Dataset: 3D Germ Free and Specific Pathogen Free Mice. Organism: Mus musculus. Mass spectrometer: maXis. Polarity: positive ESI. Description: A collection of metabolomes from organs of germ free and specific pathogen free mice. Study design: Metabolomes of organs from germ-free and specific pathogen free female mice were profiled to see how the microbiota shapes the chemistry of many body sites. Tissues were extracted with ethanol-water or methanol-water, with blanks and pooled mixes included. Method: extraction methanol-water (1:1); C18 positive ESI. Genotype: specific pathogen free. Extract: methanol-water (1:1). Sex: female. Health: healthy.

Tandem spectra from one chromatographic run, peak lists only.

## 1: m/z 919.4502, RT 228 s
168.0612 (27%)
203.0715 (26%)
229.1216 (27%)
243.1372 (27%)
260.1402 (29%)
300.1266 (25%)
361.1831 (25%)
371.1940 (25%)
395.2472 (27%)
399.1945 (54%)
400.2110 (31%)
425.2004 (29%)
467.3495 (32%)
493.2769 (25%)
500.2727 (27%)
512.2754 (33%)
539.1705 (25%)
555.2638 (32%)
628.3453 (100%)
629.3470 (27%)
630.3453 (52%)
682.3150 (29%)
703.4008 (30%)
791.4181 (59%)
792.4131 (32%)
824.8002 (29%)
910.4248 (27%)
919.4548 (77%)

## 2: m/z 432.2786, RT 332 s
93.0767 (47%)
95.0938 (43%)
98.9840 (42%)
117.0418 (54%)
145.1074 (44%)
146.1111 (48%)
154.1204 (52%)
156.0959 (50%)
161.1313 (57%)
173.1311 (52%)
184.9848 (47%)
193.1291 (59%)
226.1046 (44%)
229.1756 (46%)
232.1705 (46%)
237.1735 (48%)
240.0629 (62%)
243.1402 (54%)
266.1149 (48%)
297.1262 (46%)
300.1112 (51%)
307.2469 (46%)
366.8788 (46%)
371.2474 (50%)
372.2631 (57%)
381.1249 (45%)
389.2669 (100%)
432.2795 (91%)

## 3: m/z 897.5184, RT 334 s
101.0734 (8%)
109.0669 (9%)
251.1335 (10%)
300.8694 (9%)
336.1581 (10%)
337.2487 (8%)
355.2657 (38%)
356.2613 (12%)
359.2169 (10%)
371.2629 (9%)
373.2704 (24%)
374.2825 (9%)
421.2133 (8%)
426.8168 (9%)
431.2710 (32%)
472.4901 (10%)
487.2199 (10%)
489.2329 (100%)
490.2363 (32%)
491.1268 (8%)
491.2314 (39%)
492.2306 (16%)
587.8422 (9%)
660.3899 (8%)
831.3498 (9%)
839.5613 (10%)
840.5743 (9%)
861.5385 (13%)

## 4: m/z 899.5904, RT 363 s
84.0855 (10%)
158.9224 (9%)
251.2155 (8%)
253.1600 (11%)
278.2150 (9%)
315.1332 (9%)
327.1732 (9%)
369.1403 (9%)
391.2910 (13%)
413.2662 (100%)
413.3202 (10%)
414.2733 (38%)
414.8772 (12%)
415.2709 (10%)
418.6756 (11%)
425.2209 (9%)
431.2844 (16%)
443.1633 (9%)
469.2509 (11%)
495.1993 (10%)
498.3273 (10%)
503.7289 (11%)
509.2861 (11%)
512.3177 (12%)
614.3283 (10%)
623.1445 (9%)
681.0695 (9%)
786.0856 (10%)

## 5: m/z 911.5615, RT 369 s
129.1049 (7%)
140.0746 (7%)
145.0680 (9%)
178.1341 (8%)
214.1268 (7%)
258.9781 (7%)
263.1501 (7%)
266.1510 (7%)
289.1494 (8%)
291.1777 (6%)
339.0878 (8%)
359.2965 (6%)
376.2708 (7%)
391.1484 (6%)
394.3051 (6%)
429.0750 (8%)
437.1936 (100%)
437.2513 (10%)
438.1933 (53%)
439.1899 (11%)
470.2682 (8%)
490.3505 (8%)
494.4836 (7%)
512.2778 (7%)
565.3384 (6%)
770.1946 (9%)
850.8943 (7%)
867.1783 (7%)

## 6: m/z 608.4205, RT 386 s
87.0567 (10%)
107.0915 (12%)
135.0830 (10%)
149.1010 (11%)
166.0957 (11%)
195.1344 (11%)
215.9776 (9%)
219.1883 (9%)
226.1138 (10%)
241.0219 (10%)
245.1734 (13%)
267.0824 (9%)
268.2987 (10%)
313.2554 (10%)
325.3028 (10%)
337.0993 (12%)
343.1923 (9%)
357.2786 (100%)
357.3286 (19%)
358.2793 (25%)
375.2803 (11%)
403.7858 (10%)
415.2720 (10%)
415.3052 (11%)
449.2569 (17%)
467.2575 (16%)
581.3926 (9%)
590.4385 (10%)

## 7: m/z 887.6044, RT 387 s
177.8316 (10%)
184.0723 (20%)
215.1438 (11%)
253.1189 (10%)
268.8850 (11%)
297.1333 (17%)
341.1477 (12%)
357.2830 (23%)
358.2916 (18%)
359.2799 (11%)
375.2832 (13%)
394.3034 (18%)
413.2582 (18%)
415.2789 (29%)
491.2709 (21%)
493.2637 (12%)
494.3199 (52%)
495.3112 (100%)
496.3155 (42%)
516.3019 (13%)
517.3027 (12%)
562.9347 (13%)
569.2628 (10%)
625.0416 (11%)
707.4558 (10%)
760.3342 (11%)
823.5450 (10%)
870.5114 (11%)

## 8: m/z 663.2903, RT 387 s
110.1052 (9%)
121.1042 (19%)
147.1221 (9%)
152.1331 (10%)
155.0142 (17%)
187.9735 (11%)
196.1380 (9%)
209.0809 (10%)
209.1212 (10%)
211.0337 (9%)
213.0720 (10%)
228.7788 (11%)
229.0517 (13%)
247.0572 (20%)
260.0730 (12%)
263.2595 (12%)
270.2590 (9%)
272.2200 (9%)
336.2274 (12%)
337.2723 (100%)
338.2779 (43%)
339.2799 (14%)
339.3584 (14%)
345.1245 (10%)
355.2596 (16%)
357.2872 (17%)
488.2482 (11%)
640.3212 (12%)

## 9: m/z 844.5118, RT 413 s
86.1068 (8%)
104.1130 (36%)
105.1165 (8%)
129.1048 (7%)
164.0094 (8%)
175.1330 (6%)
185.1392 (7%)
272.2103 (8%)
279.1942 (8%)
323.1482 (8%)
374.9455 (7%)
389.2400 (7%)
415.7283 (6%)
427.9762 (6%)
459.2512 (11%)
460.2466 (17%)
476.2400 (6%)
485.2683 (7%)
496.3315 (7%)
496.7625 (10%)
507.1347 (6%)
518.2383 (7%)
518.3219 (100%)
518.4083 (14%)
519.3238 (47%)
520.3202 (9%)
544.7751 (8%)
569.3676 (6%)

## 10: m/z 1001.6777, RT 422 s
142.9734 (9%)
184.0830 (10%)
282.1478 (9%)
340.6558 (8%)
377.0959 (10%)
480.3393 (19%)
480.3879 (11%)
481.3403 (8%)
485.2635 (18%)
486.2848 (16%)
495.3143 (9%)
502.3094 (16%)
518.3114 (8%)
519.3263 (9%)
520.3513 (10%)
521.2014 (9%)
522.2502 (9%)
522.3536 (100%)
522.4547 (11%)
522.6501 (8%)
529.2479 (10%)
532.3333 (10%)
544.3334 (78%)
545.3404 (16%)
546.3469 (14%)
548.4832 (9%)
620.7252 (11%)
738.2592 (9%)

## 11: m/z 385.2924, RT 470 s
79.0615 (15%)
91.0594 (11%)
111.1214 (8%)
126.0605 (7%)
147.0837 (8%)
175.1521 (10%)
186.0600 (11%)
189.1064 (8%)
194.0947 (9%)
197.0580 (9%)
200.1113 (6%)
215.1840 (9%)
216.7556 (8%)
218.2008 (12%)
251.0615 (9%)
261.0969 (7%)
292.7639 (8%)
299.3581 (10%)
305.2369 (8%)
308.8908 (12%)
314.6646 (10%)
321.2074 (7%)
323.9922 (8%)
324.1962 (7%)
324.3311 (14%)
328.0840 (11%)
335.1862 (8%)
385.2913 (100%)

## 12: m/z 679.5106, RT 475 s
109.1023 (17%)
146.0753 (24%)
150.0564 (18%)
169.0316 (19%)
180.8958 (29%)
185.1365 (18%)
205.0907 (17%)
226.1707 (18%)
268.0546 (19%)
274.9886 (18%)
280.1616 (19%)
284.8859 (17%)
291.9379 (17%)
304.2733 (22%)
312.3590 (16%)
342.3055 (18%)
347.2588 (18%)
350.2644 (30%)
351.2495 (100%)
351.3119 (28%)
352.2572 (37%)
353.2572 (18%)
377.2894 (16%)
381.2962 (16%)
382.1661 (18%)
411.1529 (16%)
425.2582 (17%)
604.3239 (17%)

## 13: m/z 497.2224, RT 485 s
96.0870 (11%)
98.9941 (15%)
104.1106 (12%)
105.1220 (12%)
119.0895 (13%)
123.1252 (17%)
124.9427 (14%)
136.9377 (11%)
140.0725 (100%)
140.1476 (13%)
141.0753 (11%)
142.9503 (21%)
142.9809 (15%)
155.0149 (23%)
160.9665 (13%)
167.0169 (11%)
181.9590 (11%)
184.0781 (40%)
221.1292 (12%)
235.1152 (11%)
239.0512 (11%)
267.1477 (11%)
295.1395 (11%)
331.1693 (15%)
337.1982 (11%)
345.3245 (12%)
351.2675 (11%)
413.3070 (12%)

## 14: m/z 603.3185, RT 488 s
118.1455 (10%)
119.0915 (9%)
139.1163 (11%)
140.0721 (9%)
142.9403 (10%)
147.0835 (9%)
149.0160 (8%)
182.7882 (9%)
193.1154 (10%)
197.1221 (10%)
226.1198 (12%)
250.0670 (9%)
253.1032 (9%)
291.1978 (9%)
304.2268 (9%)
309.2400 (10%)
329.2440 (9%)
339.2962 (12%)
368.3007 (9%)
374.7529 (9%)
376.2629 (10%)
377.2647 (12%)
377.3356 (9%)
397.2259 (11%)
473.3032 (8%)
483.3642 (10%)
484.3557 (14%)
603.3102 (100%)

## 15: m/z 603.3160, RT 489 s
114.9737 (10%)
147.1100 (8%)
175.1170 (9%)
176.1286 (9%)
184.0776 (16%)
247.1122 (10%)
248.0998 (8%)
249.1811 (8%)
251.1276 (14%)
251.1630 (9%)
265.0393 (9%)
291.1908 (10%)
318.9593 (9%)
321.2450 (10%)
322.0553 (9%)
332.2190 (8%)
337.2775 (8%)
377.2603 (9%)
378.2781 (9%)
395.3064 (10%)
398.1651 (9%)
436.1858 (10%)
459.2452 (14%)
459.3139 (9%)
483.3741 (16%)
512.2996 (8%)
601.2925 (10%)
603.3168 (100%)

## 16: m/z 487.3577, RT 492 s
109.0711 (10%)
139.0904 (10%)
140.1568 (7%)
159.1180 (9%)
165.0674 (8%)
172.9772 (9%)
184.0749 (13%)
207.0137 (9%)
245.1219 (13%)
252.0795 (10%)
264.1213 (10%)
277.0855 (9%)
286.0948 (9%)
306.2514 (9%)
334.9856 (11%)
340.2744 (8%)
371.1251 (9%)
374.3988 (9%)
377.2697 (8%)
378.2688 (9%)
415.3794 (10%)
445.0945 (10%)
471.3028 (8%)
479.6509 (15%)
481.5335 (8%)
485.3109 (24%)
485.7696 (9%)
487.3591 (100%)

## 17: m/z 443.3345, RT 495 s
97.0675 (10%)
129.0801 (8%)
136.0807 (10%)
140.0770 (8%)
147.0548 (11%)
149.0623 (10%)
164.9323 (8%)
165.0600 (11%)
175.1542 (10%)
182.0820 (8%)
185.1204 (8%)
187.0619 (8%)
188.1510 (10%)
189.1611 (16%)
205.1990 (8%)
213.1158 (8%)
219.2091 (8%)
234.0922 (11%)
253.9992 (9%)
287.2362 (8%)
305.2578 (11%)
311.1936 (8%)
351.2152 (9%)
382.1276 (9%)
384.3535 (9%)
385.0124 (9%)
397.3452 (8%)
443.3329 (100%)

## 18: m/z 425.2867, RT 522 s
85.0708 (4%)
109.0690 (4%)
109.1015 (4%)
116.0762 (5%)
120.0827 (5%)
142.9545 (4%)
152.1160 (4%)
155.1117 (9%)
177.0955 (5%)
187.1405 (4%)
196.8848 (4%)
199.1365 (4%)
200.7893 (4%)
236.1553 (5%)
238.1236 (4%)
247.1646 (5%)
253.8627 (5%)
281.1737 (4%)
291.2995 (4%)
298.2136 (5%)
301.1109 (4%)
321.1536 (4%)
324.3207 (4%)
350.3547 (4%)
383.4299 (4%)
385.2771 (4%)
423.1290 (6%)
425.2867 (100%)

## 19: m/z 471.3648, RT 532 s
81.0747 (15%)
107.0853 (16%)
124.0952 (22%)
136.0782 (20%)
139.1398 (15%)
144.0809 (13%)
148.9966 (18%)
149.1010 (20%)
163.0993 (15%)
164.9322 (16%)
169.0290 (13%)
188.0690 (30%)
199.1085 (24%)
201.2515 (13%)
205.2102 (15%)
226.0899 (19%)
228.0368 (16%)
231.9739 (18%)
237.1952 (16%)
242.2858 (21%)
275.1106 (17%)
277.1420 (15%)
333.2708 (14%)
348.7939 (14%)
431.9330 (14%)
433.3553 (25%)
456.0992 (18%)
471.3644 (100%)

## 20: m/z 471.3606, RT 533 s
109.1023 (9%)
114.9653 (11%)
142.9427 (9%)
153.1351 (11%)
164.9328 (12%)
185.0959 (13%)
189.0762 (13%)
203.1085 (10%)
206.0397 (10%)
206.1110 (8%)
206.1539 (16%)
207.0338 (9%)
207.0910 (11%)
216.0682 (15%)
227.1881 (8%)
231.0575 (12%)
234.0524 (12%)
240.1340 (9%)
250.0104 (11%)
283.1673 (8%)
298.1656 (11%)
336.2968 (9%)
377.2661 (8%)
387.3793 (9%)
390.7355 (11%)
469.2684 (11%)
469.4148 (10%)
471.3652 (100%)

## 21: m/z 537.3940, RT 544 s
147.0594 (10%)
147.1197 (10%)
154.9953 (9%)
164.9193 (10%)
177.0743 (10%)
184.0723 (9%)
202.0870 (10%)
203.0914 (11%)
205.1247 (10%)
215.0233 (11%)
223.1346 (10%)
244.0556 (9%)
245.1001 (9%)
250.0763 (13%)
257.2660 (9%)
275.2357 (9%)
279.2040 (10%)
283.1070 (9%)
283.2642 (9%)
288.9937 (10%)
294.0881 (9%)
297.2806 (9%)
302.8276 (9%)
314.1460 (9%)
326.9827 (9%)
334.9820 (10%)
535.3271 (13%)
537.3929 (100%)

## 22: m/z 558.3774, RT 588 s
105.0628 (29%)
107.0545 (35%)
109.0296 (34%)
113.0785 (28%)
123.1273 (29%)
140.9652 (31%)
145.0536 (29%)
150.1026 (30%)
163.1180 (58%)
175.0778 (36%)
181.0884 (31%)
190.1229 (44%)
216.1033 (29%)
236.1276 (69%)
237.1415 (29%)
254.1392 (100%)
295.1494 (28%)
299.1172 (32%)
301.1421 (41%)
336.1356 (43%)
336.1453 (33%)
387.2424 (30%)
388.2444 (74%)
446.2492 (59%)
448.2607 (45%)
500.3655 (100%)
501.3783 (64%)
558.3761 (69%)

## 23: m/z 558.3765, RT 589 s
107.0524 (34%)
161.0815 (19%)
177.9935 (22%)
190.1259 (25%)
197.0872 (30%)
199.0973 (31%)
206.1168 (23%)
208.1349 (28%)
218.1163 (25%)
234.1157 (27%)
236.1294 (50%)
252.1169 (24%)
254.1395 (85%)
271.1127 (20%)
305.1699 (55%)
336.1403 (25%)
358.2459 (21%)
386.2292 (46%)
388.2456 (94%)
446.2484 (37%)
448.2685 (43%)
449.2748 (22%)
466.0444 (21%)
498.3570 (51%)
500.3644 (100%)
501.3628 (21%)
555.4072 (30%)
558.3771 (40%)

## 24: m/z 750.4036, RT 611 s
110.0782 (12%)
125.0848 (13%)
175.1093 (12%)
184.0799 (13%)
195.1594 (15%)
197.0816 (12%)
200.1224 (14%)
221.1497 (13%)
222.9714 (14%)
229.1248 (17%)
242.8616 (13%)
246.0597 (13%)
287.1618 (12%)
292.1960 (13%)
364.2758 (15%)
386.7574 (12%)
387.2893 (19%)
409.1383 (15%)
413.9669 (12%)
445.0529 (12%)
452.7263 (13%)
484.6708 (12%)
709.3781 (100%)
710.3801 (38%)
711.3776 (84%)
712.3594 (15%)
713.3792 (15%)
748.5125 (16%)

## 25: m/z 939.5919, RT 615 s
220.2073 (9%)
399.2006 (7%)
415.1832 (7%)
418.1342 (8%)
427.2723 (8%)
453.7182 (7%)
470.8922 (7%)
472.2372 (13%)
473.2347 (7%)
527.2946 (7%)
528.2961 (12%)
556.2800 (8%)
564.2268 (8%)
582.2333 (10%)
584.3557 (8%)
637.2924 (9%)
637.4362 (10%)
638.2951 (9%)
640.4189 (7%)
693.3516 (7%)
694.3618 (13%)
695.3798 (7%)
732.4110 (17%)
749.4088 (8%)
750.4304 (8%)
778.3401 (10%)
851.2053 (7%)
939.5943 (100%)

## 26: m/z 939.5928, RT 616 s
219.1672 (4%)
373.1531 (3%)
415.1773 (6%)
471.2314 (7%)
472.2382 (12%)
473.2600 (3%)
527.2886 (8%)
528.3007 (7%)
529.2946 (4%)
530.3120 (3%)
563.2229 (4%)
581.2355 (4%)
581.2764 (3%)
583.2334 (5%)
583.3627 (5%)
585.3568 (3%)
637.2935 (6%)
638.3051 (4%)
639.3068 (5%)
693.3619 (7%)
694.3544 (10%)
695.4237 (4%)
731.4167 (5%)
732.4148 (5%)
749.4365 (6%)
750.4175 (10%)
752.4512 (4%)
939.5950 (100%)

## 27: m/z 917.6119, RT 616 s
99.0888 (13%)
415.1114 (12%)
415.1713 (58%)
416.1778 (21%)
433.1795 (19%)
439.6837 (12%)
471.2374 (64%)
472.2428 (16%)
527.2979 (100%)
528.3076 (28%)
529.3067 (14%)
563.2209 (36%)
564.2433 (27%)
581.2360 (92%)
582.2413 (26%)
619.2890 (47%)
620.2885 (23%)
637.3000 (47%)
638.3047 (14%)
639.4089 (18%)
640.4279 (15%)
675.3516 (36%)
676.3586 (38%)
693.3591 (29%)
695.3677 (14%)
731.4124 (38%)
749.4375 (24%)
750.4241 (16%)

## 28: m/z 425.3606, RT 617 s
93.0790 (3%)
113.0995 (2%)
123.1250 (4%)
135.1222 (2%)
149.1344 (2%)
163.1424 (3%)
165.9215 (3%)
175.1434 (3%)
177.0214 (2%)
180.0839 (4%)
181.0776 (3%)
193.0891 (3%)
259.1218 (3%)
267.1180 (2%)
270.9359 (3%)
275.2852 (2%)
287.0674 (3%)
300.2458 (2%)
308.1398 (2%)
313.2272 (3%)
343.1922 (4%)
352.4228 (2%)
374.3412 (2%)
380.6790 (2%)
381.7929 (3%)
393.4434 (3%)
395.2790 (3%)
425.3592 (100%)

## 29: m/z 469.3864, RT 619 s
95.0879 (7%)
97.0693 (9%)
97.1085 (8%)
101.9104 (9%)
124.0133 (7%)
137.1352 (7%)
141.0949 (8%)
172.1182 (9%)
184.8878 (9%)
193.1043 (7%)
203.0688 (8%)
216.1237 (10%)
254.2539 (15%)
270.2427 (11%)
279.1230 (8%)
298.2754 (7%)
319.2542 (8%)
322.8908 (10%)
360.2199 (9%)
371.2286 (9%)
375.2186 (8%)
407.1760 (8%)
425.3584 (8%)
431.3464 (7%)
450.8290 (8%)
452.7599 (8%)
467.4829 (9%)
469.3855 (100%)

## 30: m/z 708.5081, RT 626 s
183.1129 (15%)
184.0744 (14%)
199.0433 (15%)
325.1583 (19%)
332.1456 (15%)
341.9622 (16%)
401.2240 (14%)
439.1975 (25%)
451.1611 (15%)
484.1922 (14%)
495.2661 (86%)
496.2685 (41%)
511.1560 (17%)
551.3232 (98%)
552.3230 (35%)
605.4020 (14%)
607.2669 (14%)
607.3882 (86%)
607.7664 (21%)
608.3909 (84%)
663.4535 (100%)
664.4494 (33%)
665.5114 (20%)
671.4217 (15%)
687.4761 (19%)
705.4662 (16%)
706.4554 (22%)
708.5048 (23%)
